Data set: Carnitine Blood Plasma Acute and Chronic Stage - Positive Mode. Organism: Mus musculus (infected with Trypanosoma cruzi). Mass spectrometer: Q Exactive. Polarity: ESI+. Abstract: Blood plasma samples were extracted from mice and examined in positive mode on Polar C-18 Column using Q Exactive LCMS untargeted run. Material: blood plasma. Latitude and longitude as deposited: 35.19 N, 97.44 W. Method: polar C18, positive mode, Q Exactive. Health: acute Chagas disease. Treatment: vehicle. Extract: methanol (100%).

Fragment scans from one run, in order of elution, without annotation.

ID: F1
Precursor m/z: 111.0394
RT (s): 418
1. 78.999|4
2. 88.005|100
3. 97.010|54
4. 100.011|5
5. 106.015|3

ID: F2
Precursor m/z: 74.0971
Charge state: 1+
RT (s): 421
1. 56.050|17
2. 57.034|8
3. 57.045|1
4. 57.071|2
5. 69.788|1
6. 74.097|100

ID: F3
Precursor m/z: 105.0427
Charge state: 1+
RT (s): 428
1. 52.993|17
2. 58.066|20
3. 59.069|23
4. 61.085|35
5. 95.050|22
6. 103.054|23
7. 105.045|100

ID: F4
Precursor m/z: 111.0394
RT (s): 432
1. 57.935|2
2. 78.999|5
3. 88.005|100
4. 97.010|56
5. 98.962|1
6. 100.011|5
7. 106.015|4

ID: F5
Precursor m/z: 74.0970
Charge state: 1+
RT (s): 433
1. 56.050|18
2. 57.034|7
3. 57.071|2
4. 74.097|100

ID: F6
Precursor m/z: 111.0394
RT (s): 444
1. 78.999|3
2. 88.005|100
3. 97.010|54
4. 98.962|2
5. 100.011|6
6. 106.015|4

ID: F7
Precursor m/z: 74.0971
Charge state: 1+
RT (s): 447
1. 56.050|14
2. 57.034|6
3. 57.071|2
4. 70.480|1
5. 74.097|100

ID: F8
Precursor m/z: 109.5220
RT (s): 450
1. 65.993|1
2. 67.055|1
3. 69.045|5
4. 71.941|4
5. 72.938|4
6. 74.998|8
7. 77.999|16
8. 82.065|3
9. 84.003|1
10. 86.007|4
11. 87.004|100
12. 89.009|3
13. 90.948|3
14. 93.045|2
15. 96.010|13
16. 98.014|25

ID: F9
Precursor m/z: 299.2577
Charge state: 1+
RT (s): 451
1. 55.055|42
2. 57.071|71
3. 67.055|52
4. 69.070|76
5. 71.086|34
6. 81.070|67
7. 83.086|66
8. 85.102|36
9. 95.086|77
10. 97.101|67
11. 107.086|13
12. 109.101|44
13. 111.117|35
14. 113.096|22
15. 123.117|13
16. 263.237|25
17. 281.247|13
18. 299.257|100

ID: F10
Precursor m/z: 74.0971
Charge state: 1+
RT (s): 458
1. 56.050|13
2. 57.034|5
3. 57.045|1
4. 57.071|1
5. 74.097|100

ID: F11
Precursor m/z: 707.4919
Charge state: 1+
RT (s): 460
1. 60.082|1
2. 86.097|12
3. 104.107|1
4. 106.954|1
5. 125.000|7
6. 184.073|30
7. 185.077|5
8. 436.281|1
9. 665.631|1
10. 707.490|100

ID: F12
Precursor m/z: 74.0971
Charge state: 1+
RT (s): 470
1. 56.050|11
2. 57.034|5
3. 57.071|2
4. 74.097|100

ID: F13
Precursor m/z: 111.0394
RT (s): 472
1. 57.936|1
2. 78.999|4
3. 88.005|100
4. 97.010|47
5. 98.961|2
6. 100.011|5
7. 106.015|2

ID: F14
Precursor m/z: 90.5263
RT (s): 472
1. 65.973|4
2. 70.065|6
3. 72.081|100
4. 75.026|5

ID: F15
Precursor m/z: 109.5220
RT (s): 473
1. 67.055|3
2. 69.045|6
3. 71.941|3
4. 72.938|6
5. 74.998|5
6. 77.999|12
7. 82.066|1
8. 84.003|1
9. 86.007|3
10. 87.004|100
11. 89.009|3
12. 90.948|2
13. 93.045|4
14. 96.010|9
15. 98.014|25

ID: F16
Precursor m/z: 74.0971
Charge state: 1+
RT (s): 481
1. 56.050|12
2. 57.034|5
3. 57.071|1
4. 69.494|2
5. 74.097|100

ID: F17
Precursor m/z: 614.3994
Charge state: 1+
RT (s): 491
1. 55.935|33
2. 71.930|7
3. 72.938|14
4. 90.948|14
5. 113.964|3
6. 113.977|4
7. 144.958|4
8. 151.976|4
9. 165.971|10
10. 183.981|7
11. 227.051|8
12. 229.068|4
13. 275.073|11
14. 277.088|7
15. 278.095|9
16. 332.141|8
17. 334.158|100
18. 375.186|28

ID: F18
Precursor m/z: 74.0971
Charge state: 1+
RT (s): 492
1. 56.050|13
2. 57.034|5
3. 57.071|2
4. 70.384|1
5. 74.097|100

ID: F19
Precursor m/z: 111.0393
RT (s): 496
1. 57.936|2
2. 78.999|5
3. 88.005|100
4. 97.010|57
5. 100.011|7
6. 106.015|3

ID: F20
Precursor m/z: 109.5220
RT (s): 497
1. 65.993|1
2. 67.055|1
3. 68.050|1
4. 69.045|7
5. 71.941|3
6. 72.938|3
7. 74.998|7
8. 77.999|12
9. 82.066|1
10. 86.007|3
11. 87.005|100
12. 89.009|4
13. 90.948|3
14. 93.045|3
15. 96.010|10
16. 98.014|24

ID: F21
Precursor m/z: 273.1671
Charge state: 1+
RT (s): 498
1. 106.083|2
2. 247.759|2
3. 273.166|100

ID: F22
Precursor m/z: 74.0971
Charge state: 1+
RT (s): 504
1. 56.050|11
2. 57.034|5
3. 57.071|2
4. 74.097|100

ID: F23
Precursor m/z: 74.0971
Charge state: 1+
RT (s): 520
1. 56.050|12
2. 57.034|4
3. 57.071|1
4. 69.533|3
5. 74.097|100

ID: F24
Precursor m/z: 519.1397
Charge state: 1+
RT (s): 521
1. 69.947|24
2. 73.047|28
3. 91.058|51
4. 114.073|16
5. 149.045|22
6. 167.055|47
7. 221.085|5
8. 225.043|12
9. 239.094|4
10. 266.999|17
11. 281.051|18
12. 283.030|19
13. 299.061|100
14. 324.991|4
15. 344.977|21
16. 359.029|4
17. 367.993|4
18. 415.036|19

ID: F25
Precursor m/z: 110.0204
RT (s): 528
1. 68.050|4
2. 69.045|17
3. 71.941|1
4. 72.938|4
5. 77.999|16
6. 82.065|2
7. 83.061|4
8. 87.005|100
9. 90.948|3
10. 93.045|5
11. 96.010|10
12. 98.014|6
13. 99.014|4
14. 110.020|12

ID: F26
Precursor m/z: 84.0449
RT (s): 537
1. 56.050|21
2. 57.054|7
3. 84.045|100

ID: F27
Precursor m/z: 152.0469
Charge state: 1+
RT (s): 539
1. 69.994|2
2. 78.999|7
3. 88.005|83
4. 91.009|1
5. 95.061|1
6. 97.010|36
7. 100.015|6
8. 106.015|2
9. 110.072|3
10. 111.020|100
11. 115.964|29
12. 116.972|5
13. 120.026|5
14. 124.087|2
15. 133.975|12
16. 138.980|7
17. 139.988|2
18. 152.047|1

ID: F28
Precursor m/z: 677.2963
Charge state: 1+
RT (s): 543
1. 66.981|2
2. 83.050|3
3. 125.000|2
4. 181.026|5
5. 184.073|19
6. 280.034|2
7. 289.354|2
8. 409.175|89
9. 409.228|3
10. 411.879|2
11. 471.132|4
12. 621.237|12
13. 677.298|100

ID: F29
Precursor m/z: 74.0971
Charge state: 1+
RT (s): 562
1. 56.050|10
2. 57.034|2
3. 57.071|1
4. 58.066|1
5. 74.097|100

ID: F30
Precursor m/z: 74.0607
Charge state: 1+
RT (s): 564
1. 56.050|13
2. 57.034|2
3. 57.071|1
4. 74.061|100

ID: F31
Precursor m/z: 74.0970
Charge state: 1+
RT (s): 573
1. 56.050|12
2. 57.034|1
3. 57.071|1
4. 74.097|100

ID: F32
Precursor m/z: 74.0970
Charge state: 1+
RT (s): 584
1. 56.050|12
2. 57.034|1
3. 57.071|1
4. 58.066|1
5. 69.581|1
6. 74.097|100

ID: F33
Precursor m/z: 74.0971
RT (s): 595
1. 56.050|16
2. 57.034|2
3. 57.071|1
4. 59.074|1
5. 74.097|100

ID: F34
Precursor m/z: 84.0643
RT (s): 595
1. 56.050|60
2. 57.054|100
3. 67.030|3
4. 67.055|3
5. 84.064|78

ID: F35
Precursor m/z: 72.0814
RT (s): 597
1. 53.039|1
2. 54.035|2
3. 55.019|3
4. 55.055|22
5. 56.050|2
6. 57.058|9
7. 70.066|1
8. 72.081|100

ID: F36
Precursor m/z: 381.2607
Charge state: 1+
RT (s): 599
1. 88.076|2
2. 102.091|2
3. 134.172|2
4. 171.063|23
5. 173.078|2
6. 192.784|1
7. 209.247|2
8. 340.357|31
9. 381.261|100

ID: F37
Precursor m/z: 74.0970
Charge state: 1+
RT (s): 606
1. 56.050|18
2. 57.034|2
3. 57.071|1
4. 74.097|100

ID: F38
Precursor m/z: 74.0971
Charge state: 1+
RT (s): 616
1. 56.050|18
2. 57.034|2
3. 57.071|1
4. 58.066|1
5. 74.097|100

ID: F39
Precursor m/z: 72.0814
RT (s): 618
1. 53.039|1
2. 54.035|1
3. 55.019|4
4. 55.055|24
5. 56.050|2
6. 57.058|10
7. 70.066|1
8. 72.081|100

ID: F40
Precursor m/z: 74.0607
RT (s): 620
1. 56.050|24
2. 57.034|2
3. 57.071|1
4. 58.066|1
5. 59.074|1
6. 74.061|100

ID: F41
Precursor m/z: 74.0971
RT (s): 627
1. 56.050|19
2. 57.034|2
3. 57.071|1
4. 58.066|1
5. 59.074|1
6. 74.097|100

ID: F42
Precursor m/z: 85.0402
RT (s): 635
1. 56.050|7
2. 57.045|11
3. 58.066|52
4. 68.050|92
5. 85.040|100

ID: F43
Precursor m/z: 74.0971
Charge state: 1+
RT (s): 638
1. 56.050|14
2. 57.034|1
3. 57.071|1
4. 58.066|1
5. 59.074|1
6. 74.097|100

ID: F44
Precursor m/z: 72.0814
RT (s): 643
1. 53.039|1
2. 54.035|1
3. 55.019|5
4. 55.055|23
5. 56.050|2
6. 57.058|9
7. 70.066|1
8. 72.081|100

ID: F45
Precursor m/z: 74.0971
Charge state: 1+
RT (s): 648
1. 56.050|17
2. 57.034|1
3. 57.071|1
4. 74.097|100

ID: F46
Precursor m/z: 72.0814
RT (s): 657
1. 53.039|1
2. 54.035|1
3. 55.019|5
4. 55.055|25
5. 56.050|2
6. 57.058|10
7. 70.066|1
8. 72.081|100

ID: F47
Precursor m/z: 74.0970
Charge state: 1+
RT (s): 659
1. 56.050|14
2. 57.034|1
3. 57.071|1
4. 74.097|100

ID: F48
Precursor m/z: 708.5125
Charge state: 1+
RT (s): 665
1. 57.071|42
2. 94.897|2
3. 206.865|2
4. 251.048|12
5. 258.789|2
6. 327.077|100
7. 351.062|2
8. 383.140|47
9. 439.146|3
10. 439.203|82
11. 495.266|70
12. 551.330|26
13. 607.392|52
14. 663.452|54

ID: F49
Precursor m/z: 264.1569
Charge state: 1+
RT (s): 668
1. 86.908|3
2. 95.991|3
3. 219.174|7
4. 264.157|100

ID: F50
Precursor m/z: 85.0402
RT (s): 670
1. 56.050|8
2. 57.045|10
3. 58.066|71
4. 68.050|100
5. 85.040|91

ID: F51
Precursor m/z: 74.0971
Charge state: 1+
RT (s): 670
1. 56.050|13
2. 57.034|1
3. 57.071|1
4. 58.066|1
5. 74.097|100

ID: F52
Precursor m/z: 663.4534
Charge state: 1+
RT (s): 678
1. 57.071|45
2. 91.055|6
3. 105.070|1
4. 147.117|6
5. 215.026|1
6. 233.036|5
7. 251.046|13
8. 285.989|1
9. 327.078|100
10. 383.140|72
11. 439.203|76
12. 495.266|59
13. 551.328|64
14. 575.637|1
15. 607.391|59
16. 663.457|10

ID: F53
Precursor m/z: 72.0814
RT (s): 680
1. 53.039|1
2. 54.035|1
3. 55.019|6
4. 55.055|24
5. 56.050|2
6. 57.058|10
7. 70.066|1
8. 72.081|100

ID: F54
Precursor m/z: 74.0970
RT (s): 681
1. 56.050|13
2. 57.034|2
3. 58.066|1
4. 74.097|100

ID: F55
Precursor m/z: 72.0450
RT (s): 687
1. 53.039|3
2. 54.035|4
3. 55.019|26
4. 55.055|100
5. 56.050|7
6. 57.058|42
7. 70.066|5
8. 72.045|55

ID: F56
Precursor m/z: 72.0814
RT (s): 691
1. 53.039|1
2. 54.035|1
3. 55.019|7
4. 55.055|24
5. 56.050|2
6. 57.058|10
7. 70.066|1
8. 72.081|100

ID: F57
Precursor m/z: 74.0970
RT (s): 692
1. 56.050|12
2. 57.034|1
3. 58.066|1
4. 74.097|100

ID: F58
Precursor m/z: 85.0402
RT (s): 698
1. 56.050|7
2. 57.045|7
3. 58.066|77
4. 68.050|97
5. 85.040|100

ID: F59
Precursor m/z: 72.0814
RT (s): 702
1. 53.039|1
2. 54.035|1
3. 55.019|6
4. 55.055|22
5. 56.050|2
6. 57.058|10
7. 70.066|1
8. 72.081|100

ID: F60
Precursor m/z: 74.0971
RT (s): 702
1. 56.050|13
2. 57.034|1
3. 58.066|1
4. 59.074|1
5. 74.097|100

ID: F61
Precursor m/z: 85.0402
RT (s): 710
1. 56.050|7
2. 57.046|7
3. 58.066|81
4. 68.050|100
5. 85.040|85

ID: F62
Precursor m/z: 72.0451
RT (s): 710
1. 53.039|4
2. 54.035|5
3. 55.019|30
4. 55.055|100
5. 56.050|7
6. 57.058|41
7. 70.066|5
8. 72.045|73

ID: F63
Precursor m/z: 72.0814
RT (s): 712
1. 53.039|1
2. 54.035|1
3. 55.019|6
4. 55.055|23
5. 56.050|1
6. 57.058|10
7. 70.066|1
8. 72.081|100

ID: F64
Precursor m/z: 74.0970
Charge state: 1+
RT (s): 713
1. 56.050|12
2. 57.034|1
3. 58.066|1
4. 59.074|1
5. 74.097|100

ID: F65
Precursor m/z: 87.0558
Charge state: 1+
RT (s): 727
1. 59.061|45
2. 60.045|8
3. 60.058|5
4. 70.066|100
5. 87.056|54

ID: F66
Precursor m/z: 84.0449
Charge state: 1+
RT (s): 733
1. 56.050|19
2. 84.045|100

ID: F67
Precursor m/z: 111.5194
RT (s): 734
1. 57.935|2
2. 70.065|2
3. 78.999|4
4. 79.997|2
5. 88.005|100
6. 89.002|57
7. 97.010|71
8. 98.008|37
9. 100.012|12
10. 106.015|2

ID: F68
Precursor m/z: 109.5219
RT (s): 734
1. 72.938|4
2. 77.999|12
3. 86.007|3
4. 87.004|100
5. 90.948|2
6. 96.010|11
7. 98.014|2

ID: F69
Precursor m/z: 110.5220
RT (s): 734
1. 56.965|2
2. 72.938|5
3. 77.999|9
4. 78.999|4
5. 87.004|86
6. 88.005|100
7. 90.948|4
8. 96.010|8
9. 97.010|51
10. 99.014|4
11. 106.015|3

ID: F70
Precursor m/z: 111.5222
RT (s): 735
1. 70.988|6
2. 77.013|2
3. 79.997|2
4. 88.005|100
5. 89.002|42
6. 95.861|2
7. 97.010|48
8. 98.008|25
9. 100.011|14

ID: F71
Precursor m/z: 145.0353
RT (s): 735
1. 60.987|5
2. 62.930|43
3. 78.998|6
4. 80.940|1
5. 84.960|1
6. 97.008|9
7. 99.004|1
8. 99.045|2
9. 103.956|16
10. 104.009|4
11. 120.024|2
12. 121.966|100
13. 122.019|90
14. 131.962|1
15. 140.030|7
16. 145.035|17

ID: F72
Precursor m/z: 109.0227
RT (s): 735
1. 56.966|1
2. 65.993|2
3. 67.055|8
4. 68.050|2
5. 70.942|4
6. 71.941|9
7. 74.886|1
8. 74.998|16
9. 77.001|17
10. 79.055|1
11. 81.070|4
12. 86.007|100
13. 87.005|1
14. 88.953|2
15. 89.009|4
16. 95.012|9
17. 98.014|34
18. 109.023|6

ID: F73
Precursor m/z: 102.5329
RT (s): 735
1. 56.966|100
2. 70.013|6
3. 79.018|47
4. 88.024|15

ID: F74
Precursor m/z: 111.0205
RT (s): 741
1. 56.966|2
2. 78.999|4
3. 83.061|1
4. 87.005|2
5. 88.005|100
6. 97.010|47
7. 100.012|2
8. 106.015|1
9. 111.020|4
